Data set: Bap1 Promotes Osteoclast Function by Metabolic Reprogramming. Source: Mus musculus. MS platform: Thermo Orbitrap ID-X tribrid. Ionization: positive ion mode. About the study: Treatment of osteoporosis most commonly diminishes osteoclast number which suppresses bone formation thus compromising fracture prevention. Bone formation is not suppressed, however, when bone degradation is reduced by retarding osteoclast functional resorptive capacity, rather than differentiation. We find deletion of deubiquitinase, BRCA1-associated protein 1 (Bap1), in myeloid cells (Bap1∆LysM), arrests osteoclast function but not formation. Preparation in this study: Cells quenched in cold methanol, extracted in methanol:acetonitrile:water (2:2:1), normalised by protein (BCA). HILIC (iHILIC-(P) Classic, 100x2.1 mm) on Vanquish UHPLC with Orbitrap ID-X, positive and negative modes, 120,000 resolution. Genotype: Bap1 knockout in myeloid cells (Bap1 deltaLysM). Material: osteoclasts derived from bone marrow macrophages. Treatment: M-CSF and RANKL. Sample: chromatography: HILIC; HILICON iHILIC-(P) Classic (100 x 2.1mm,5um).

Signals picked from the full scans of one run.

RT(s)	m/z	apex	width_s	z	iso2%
756	171.113	5.8e4	25	-	-
756	391.671	7.0e3	39	-	-
756	516.846	3.6e3	15	-	-
756	101.035	3.2e3	29	-	-
756	192.138	3.1e3	33	-	-
756	142.098	3.1e3	39	-	-
756	214.180	2.8e3	33	-	-
756	143.118	2.8e3	17	-	-
756	213.148	2.5e3	19	-	-
758	146.980	1.6e5	58	-	-
758	326.873	1.2e4	41	-	-
758	202.924	8.5e3	21	-	-
758	237.911	5.7e3	81	-	-
758	204.123	3.9e3	14	-	-
758	137.046	3.8e3	56	-	-
758	171.102	3.0e3	39	-	-
758	125.090	3.0e3	25	-	-
760	114.066	6.8e4	37	-	-
760	132.077	5.7e4	17	-	-
760	136.062	5.5e4	52	-	-
760	102.128	4.7e4	19	-	-
760	122.095	1.3e4	17	-	-
760	546.828	5.3e3	17	-	-
760	111.080	4.5e3	14	-	-
760	278.211	4.2e3	52	-	-
760	160.087	4.2e3	89	-	-
760	121.040	3.7e3	71	-	-
760	124.084	3.5e3	12	-	-
760	228.159	3.2e3	17	-	-
760	405.199	2.8e3	23	-	-
760	103.087	2.5e3	14	-	-
762	186.124	3.1e3	99	-	-
764	106.086	3.7e3	124	-	-
764	127.061	3.5e3	27	-	-
764	115.075	3.5e3	12	-	-
766	296.926	3.0e3	33	-	-
768	342.876	6.0e3	75	-	-
768	454.845	4.3e3	39	-	-
768	155.107	3.4e3	68	-	-
768	142.035	3.2e3	37	-	-
769	318.300	4.8e3	79	-	-
769	165.102	4.6e3	77	-	-
769	155.118	3.8e3	99	-	-
769	138.103	3.5e3	72	-	-
769	702.747	3.2e3	29	-	-
769	324.866	3.1e3	68	-	-
769	115.070	2.8e3	21	-	-
769	149.023	2.7e3	19	-	-
771	83.061	3.5e4	10	-	-
771	440.863	2.7e4	105	-	-
771	484.827	6.4e3	46	-	-
771	162.128	4.5e3	116	-	-
771	230.140	4.3e3	48	-	-
771	257.933	4.2e3	31	-	-
771	382.869	3.7e3	31	-	-
771	304.891	3.6e3	31	-	-
771	125.038	3.4e3	23	-	-
771	161.096	3.3e3	40	-	-
771	220.118	3.2e3	35	-	-
771	132.121	3.1e3	21	-	-
771	87.044	2.9e3	8	-	-
771	147.055	2.6e3	13	-	-
773	158.961	2.2e4	52	-	-
773	125.082	6.2e3	35	-	-
773	140.107	3.5e3	46	-	-
773	101.035	3.2e3	50	-	-
773	250.941	3.1e3	23	-	-
773	162.103	2.9e3	43	-	-
775	92.037	1.1e5	21	-	-
775	462.845	1.8e4	83	-	-
775	320.894	8.9e3	101	-	-
775	162.009	8.1e3	40	-	-
775	415.211	5.7e3	85	-	-
775	108.068	4.7e3	25	-	-
775	344.228	4.5e3	17	-	-
775	224.165	3.4e3	25	-	-
775	297.242	3.3e3	50	-	-
775	157.028	3.3e3	21	-	-
775	183.113	3.2e3	19	-	-
775	161.071	3.0e3	70	-	-
775	204.123	2.6e3	27	-	-
775	254.175	2.5e3	25	-	-
777	115.087	7.0e4	29	-	-
777	83.060	3.7e4	21	-	-
777	233.915	2.6e4	108	-	-
777	235.913	2.4e4	105	-	-
777	228.196	1.7e4	105	1	-
777	290.269	1.6e4	110	-	-
777	434.855	7.9e3	111	-	-
777	203.184	6.0e3	12	-	-
777	133.076	5.0e3	50	-	-
777	139.123	4.1e3	79	-	-
777	184.133	3.8e3	103	-	-
777	119.086	3.6e3	52	-	-
777	257.149	3.5e3	89	-	-
777	193.122	3.4e3	21	-	-
777	252.940	3.3e3	21	-	-
777	106.065	2.7e3	12	-	-
779	102.128	5.0e4	19	-	-
779	197.117	4.4e3	48	-	-
